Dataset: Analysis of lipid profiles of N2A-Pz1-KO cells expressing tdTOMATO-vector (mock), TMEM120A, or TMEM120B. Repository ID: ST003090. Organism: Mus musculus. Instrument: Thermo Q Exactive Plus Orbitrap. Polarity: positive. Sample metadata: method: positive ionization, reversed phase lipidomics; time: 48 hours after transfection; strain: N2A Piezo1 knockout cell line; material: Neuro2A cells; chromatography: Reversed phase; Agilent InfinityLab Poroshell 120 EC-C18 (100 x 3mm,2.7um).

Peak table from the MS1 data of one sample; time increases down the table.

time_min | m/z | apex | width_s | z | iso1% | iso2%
12.48 | 953.5781 | 1.7e5 | 24 | - | - | -
12.48 | 681.5053 | 1.6e5 | 5 | - | - | -
12.49 | 929.5116 | 4.5e5 | 9 | 1 | 59 | -
12.49 | 717.5531 | 3.5e5 | 12 | - | - | -
12.49 | 450.3573 | 3.0e5 | 26 | - | - | -
12.49 | 602.3700 | 2.7e5 | 11 | 2 | 65 | -
12.49 | 639.4783 | 2.3e5 | 14 | - | - | -
12.49 | 274.0916 | 2.3e5 | 13 | - | - | -
12.50 | 697.5245 | 6.4e5 | 12 | 1 | 41 | -
12.50 | 1181.7510 | 5.8e5 | 12 | 1 | 72 | 28
12.50 | 782.4931 | 2.7e5 | 17 | - | - | -
12.50 | 840.5227 | 2.5e5 | 10 | - | - | -
12.50 | 890.6554 | 2.0e5 | 9 | - | - | -
12.50 | 888.5571 | 1.7e5 | 8 | - | - | -
12.52 | 771.5139 | 8.9e5 | 16 | - | - | -
12.52 | 591.3790 | 6.6e5 | 8 | 1 | 30 | -
12.52 | 731.5211 | 4.8e5 | 15 | - | - | -
12.52 | 840.5740 | 3.2e5 | 22 | 1 | 58 | -
12.52 | 445.3670 | 2.3e5 | 13 | - | - | -
12.52 | 1203.7326 | 1.8e5 | 8 | 1 | 69 | -
12.52 | 642.5932 | 1.7e5 | 13 | - | - | -
12.53 | 790.5581 | 1.4e6 | 16 | - | - | -
12.53 | 883.5725 | 1.3e6 | 28 | 1 | 32 | -
12.53 | 638.4748 | 6.6e5 | 14 | - | - | -
12.53 | 292.1022 | 2.4e5 | 14 | - | - | -
12.53 | 548.5033 | 1.7e5 | 11 | - | - | -
12.53 | 788.5444 | 1.7e5 | 8 | - | - | -
12.53 | 534.4876 | 1.5e5 | 8 | - | - | -
12.55 | 834.5271 | 1.0e6 | 13 | - | - | -
12.55 | 722.4951 | 3.0e5 | 12 | 1 | 49 | -
12.55 | 321.2783 | 2.5e5 | 19 | - | - | -
12.55 | 626.2148 | 2.2e5 | 8 | - | - | -
12.55 | 506.4001 | 1.7e5 | 8 | - | - | -
12.55 | 273.1667 | 1.6e5 | 28 | - | - | -
12.55 | 752.5397 | 1.6e5 | 14 | - | - | -
12.55 | 466.3798 | 1.5e5 | 18 | - | - | -
12.56 | 742.5602 | 1.2e6 | 12 | 1 | 47 | 14
12.56 | 599.4275 | 1.0e6 | 11 | 1 | 41 | -
12.56 | 755.5553 | 1.0e6 | 13 | 1 | 38 | -
12.56 | 705.9260 | 6.7e5 | 13 | 2 | 86 | -
12.56 | 786.6301 | 3.3e5 | 12 | 1 | 57 | -
12.56 | 792.3099 | 3.0e5 | 29 | - | - | -
12.56 | 379.3564 | 1.9e5 | 14 | - | - | -
12.56 | 751.5386 | 1.9e5 | 13 | - | - | -
12.56 | 622.5034 | 1.6e5 | 8 | - | - | -
12.56 | 1410.8456 | 1.6e5 | 8 | 1 | 74 | -
12.57 | 791.5615 | 7.0e5 | 16 | - | - | -
12.57 | 1249.7380 | 6.1e5 | 9 | 1 | 71 | 30
12.57 | 628.4566 | 3.5e5 | 10 | - | - | -
12.57 | 614.3817 | 2.5e5 | 8 | 2 | 60 | -
12.57 | 569.5407 | 2.4e5 | 10 | - | - | -
12.57 | 536.5030 | 2.2e5 | 13 | - | - | -
12.57 | 1227.8089 | 2.1e5 | 6 | - | - | -
12.57 | 713.5103 | 1.6e5 | 12 | - | - | -
12.59 | 1227.7562 | 1.0e6 | 12 | 1 | 79 | 32
12.59 | 758.5804 | 3.1e5 | 11 | - | - | -
12.59 | 819.5117 | 2.9e5 | 15 | 1 | 63 | -
12.59 | 849.5473 | 2.3e5 | 10 | - | - | -
12.60 | 862.5519 | 3.6e5 | 18 | - | - | -
12.60 | 665.4941 | 3.5e5 | 15 | - | - | -
12.60 | 416.4092 | 2.7e5 | 9 | - | - | -
12.60 | 397.3674 | 1.6e5 | 15 | - | - | -
12.62 | 431.1782 | 8.0e5 | 12 | 1 | 39 | -
12.62 | 461.3982 | 6.9e5 | 12 | - | - | -
12.62 | 630.4461 | 6.8e5 | 11 | 1 | 44 | -
12.62 | 383.3302 | 4.8e5 | 12 | - | - | -
12.62 | 393.3333 | 3.9e5 | 12 | - | - | -
12.62 | 487.3752 | 3.4e5 | 9 | - | - | -
12.62 | 678.5363 | 2.7e5 | 12 | - | - | -
12.62 | 911.5643 | 2.7e5 | 17 | 1 | 57 | -
12.62 | 753.5248 | 2.1e5 | 10 | - | - | -
12.62 | 566.5137 | 2.1e5 | 11 | - | - | -
12.62 | 401.3409 | 1.9e5 | 14 | - | - | -
12.62 | 678.5309 | 1.7e5 | 9 | - | - | -
12.63 | 433.3303 | 8.8e5 | 18 | - | - | -
12.63 | 399.3463 | 4.6e5 | 18 | - | - | -
12.63 | 930.5899 | 3.9e5 | 13 | 1 | 48 | -
12.63 | 828.5582 | 3.2e5 | 9 | - | - | -
12.63 | 814.5585 | 2.4e5 | 13 | 1 | 70 | -
12.63 | 553.5012 | 2.2e5 | 12 | - | - | -
12.63 | 462.4299 | 1.9e5 | 13 | - | - | -
12.63 | 395.3990 | 1.9e5 | 11 | - | - | -
12.63 | 954.5895 | 1.7e5 | 26 | - | - | -
12.63 | 500.4669 | 1.6e5 | 8 | - | - | -
12.63 | 604.3868 | 1.6e5 | 11 | - | - | -
12.64 | 738.5633 | 1.1e6 | 14 | 1 | 46 | 10
12.64 | 664.4905 | 8.1e5 | 15 | - | - | -
12.64 | 845.5527 | 6.9e5 | 12 | 1 | 56 | 16
12.64 | 636.5917 | 6.1e5 | 13 | 1 | 39 | -
12.64 | 716.5211 | 5.7e5 | 25 | - | - | -
12.64 | 720.5165 | 2.7e5 | 26 | 1 | 52 | -
12.64 | 867.5766 | 2.2e5 | 15 | - | - | -
12.64 | 388.3204 | 2.0e5 | 10 | - | - | -
12.64 | 891.5771 | 1.9e5 | 15 | - | - | -
12.64 | 856.5088 | 1.8e5 | 12 | - | - | -
12.64 | 533.4753 | 1.7e5 | 8 | - | - | -
12.66 | 423.3615 | 2.7e5 | 14 | - | - | -
12.66 | 833.5132 | 2.1e5 | 13 | - | - | -
12.66 | 589.5184 | 2.0e5 | 15 | - | - | -
12.66 | 832.5088 | 1.8e5 | 12 | - | - | -
12.66 | 510.4514 | 1.8e5 | 13 | - | - | -
12.66 | 829.5392 | 1.7e5 | 7 | - | - | -
12.66 | 876.6675 | 1.7e5 | 12 | - | - | -
12.67 | 601.5184 | 1.0e6 | 18 | 1 | 48 | -
12.67 | 739.5257 | 5.4e5 | 13 | - | - | -
12.67 | 552.4977 | 5.1e5 | 11 | - | - | -
12.67 | 808.5590 | 3.6e5 | 13 | - | - | -
12.67 | 585.5236 | 2.4e5 | 10 | - | - | -
12.67 | 867.5345 | 2.1e5 | 9 | - | - | -
12.67 | 862.5782 | 2.1e5 | 8 | - | - | -
12.67 | 774.5261 | 2.0e5 | 15 | - | - | -
12.67 | 821.5527 | 2.0e5 | 15 | - | - | -
12.67 | 314.3048 | 1.7e5 | 17 | - | - | -
12.67 | 669.4459 | 1.6e5 | 12 | - | - | -
12.69 | 723.5399 | 1.2e6 | 9 | 1 | 44 | 12
12.69 | 566.4174 | 8.1e5 | 12 | 1 | 37 | -
12.69 | 883.5302 | 6.3e5 | 19 | 1 | 56 | -
12.69 | 532.4719 | 3.7e5 | 15 | - | - | -
12.69 | 862.6518 | 2.2e5 | 23 | - | - | -
12.69 | 462.4017 | 2.1e5 | 13 | - | - | -
12.69 | 656.4619 | 1.6e5 | 4 | - | - | -
12.70 | 810.5261 | 1.1e6 | 31 | 1 | 70 | -
12.70 | 861.5487 | 7.5e5 | 21 | - | - | -
12.70 | 536.4797 | 7.4e5 | 11 | 1 | 35 | -
12.70 | 522.4640 | 6.2e5 | 11 | - | - | -
12.70 | 624.5917 | 2.7e5 | 16 | 1 | 46 | -
12.70 | 961.3781 | 2.6e5 | 38 | - | - | -
12.70 | 933.5451 | 2.3e5 | 26 | - | - | -
12.70 | 828.5357 | 2.3e5 | 18 | - | - | -
12.70 | 723.5164 | 2.2e5 | 12 | - | - | -
12.70 | 700.4284 | 1.8e5 | 7 | - | - | -
12.70 | 745.4980 | 1.7e5 | 5 | - | - | -
12.70 | 842.5898 | 1.7e5 | 9 | - | - | -
12.71 | 634.4798 | 1.4e6 | 14 | 1 | 37 | -
12.71 | 364.3204 | 1.3e6 | 10 | 1 | 25 | -
12.71 | 551.5029 | 6.5e5 | 12 | - | - | -
12.71 | 740.5431 | 5.9e5 | 12 | 1 | 55 | -
12.71 | 654.6022 | 4.0e5 | 13 | 1 | 42 | -
12.71 | 268.2993 | 3.1e5 | 20 | - | - | -
12.71 | 794.5317 | 2.6e5 | 14 | - | - | -
12.71 | 717.5247 | 2.3e5 | 18 | - | - | -
12.71 | 602.5498 | 2.2e5 | 13 | - | - | -
12.71 | 760.5461 | 1.6e5 | 12 | - | - | -
12.73 | 871.5684 | 1.3e6 | 13 | 1 | 54 | 19
12.73 | 786.5268 | 1.1e6 | 23 | 1 | 66 | -
12.73 | 435.3591 | 6.7e5 | 9 | 1 | 27 | -
12.73 | 690.5061 | 5.9e5 | 17 | - | - | -
12.73 | 893.5503 | 3.6e5 | 8 | - | - | -
12.73 | 916.5895 | 3.2e5 | 12 | - | - | -
12.73 | 746.5318 | 2.5e5 | 19 | - | - | -
12.73 | 347.2939 | 2.1e5 | 13 | - | - | -
12.73 | 568.3567 | 1.7e5 | 12 | - | - | -
12.74 | 888.5939 | 5.0e5 | 10 | 1 | 54 | -
12.74 | 819.5930 | 3.8e5 | 17 | - | - | -
12.74 | 1066.7059 | 3.7e5 | 12 | 1 | 39 | -
12.74 | 1087.6850 | 3.5e5 | 11 | 1 | 70 | -
12.74 | 434.3339 | 2.4e5 | 23 | - | - | -
12.74 | 385.4144 | 2.4e5 | 7 | - | - | -
12.74 | 823.5461 | 2.2e5 | 15 | - | - | -
12.74 | 364.2323 | 1.7e5 | 6 | - | - | -
12.74 | 508.5083 | 1.6e5 | 8 | - | - | -
12.76 | 611.5388 | 4.4e5 | 13 | 1 | 53 | -
12.76 | 704.5475 | 2.9e5 | 10 | 1 | 71 | -
12.76 | 395.3490 | 2.4e5 | 7 | - | - | -
12.76 | 1748.0988 | 2.4e5 | 7 | - | - | -
12.76 | 662.6077 | 1.9e5 | 10 | - | - | -
12.76 | 533.3553 | 1.8e5 | 5 | - | - | -
12.76 | 796.5688 | 1.6e5 | 4 | - | - | -
12.77 | 373.3670 | 4.9e5 | 13 | - | - | -
12.77 | 1135.7080 | 2.9e5 | 10 | 1 | 66 | -
12.77 | 362.3387 | 2.3e5 | 9 | - | - | -
12.77 | 678.5614 | 2.0e5 | 10 | - | - | -
12.77 | 823.2960 | 1.9e5 | 19 | - | - | -
12.78 | 791.6254 | 3.5e5 | 13 | 1 | 60 | -
12.78 | 711.5400 | 3.1e5 | 11 | - | - | -
12.78 | 323.2939 | 2.5e5 | 16 | - | - | -
12.78 | 738.6462 | 2.5e5 | 15 | 1 | 49 | -
12.78 | 805.6420 | 2.3e5 | 10 | - | - | -
12.78 | 1627.0884 | 2.0e5 | 8 | - | - | -
12.78 | 501.3892 | 1.7e5 | 11 | - | - | -
12.78 | 1408.0358 | 1.7e5 | 6 | 1 | 101 | -
12.78 | 212.2369 | 1.7e5 | 5 | - | - | -
12.80 | 771.5134 | 1.7e6 | 11 | 1 | 43 | 10
12.80 | 801.5498 | 9.6e5 | 12 | - | - | -
12.80 | 685.5500 | 9.5e5 | 13 | 1 | 41 | -
12.80 | 1065.7028 | 5.8e5 | 13 | - | - | -
12.80 | 390.3935 | 5.8e5 | 12 | - | - | -
12.80 | 869.5930 | 4.6e5 | 28 | - | - | -
12.80 | 652.4478 | 3.3e5 | 12 | 1 | 49 | -
12.80 | 1625.0817 | 2.6e5 | 10 | - | - | -
12.80 | 1265.2968 | 2.3e5 | 14 | - | - | -
12.80 | 829.5822 | 2.3e5 | 8 | 1 | 73 | -
12.80 | 783.5487 | 2.3e5 | 23 | - | - | -
12.80 | 1453.0449 | 1.8e5 | 3 | 1 | 66 | -
12.81 | 728.5220 | 9.7e5 | 21 | - | - | -
12.81 | 341.3601 | 7.3e5 | 12 | - | - | -
12.81 | 708.5524 | 5.4e5 | 14 | 1 | 44 | -
12.81 | 638.4329 | 3.1e5 | 12 | - | - | -
12.81 | 850.6520 | 2.3e5 | 10 | - | - | -
12.81 | 1749.1036 | 2.1e5 | 6 | - | - | -
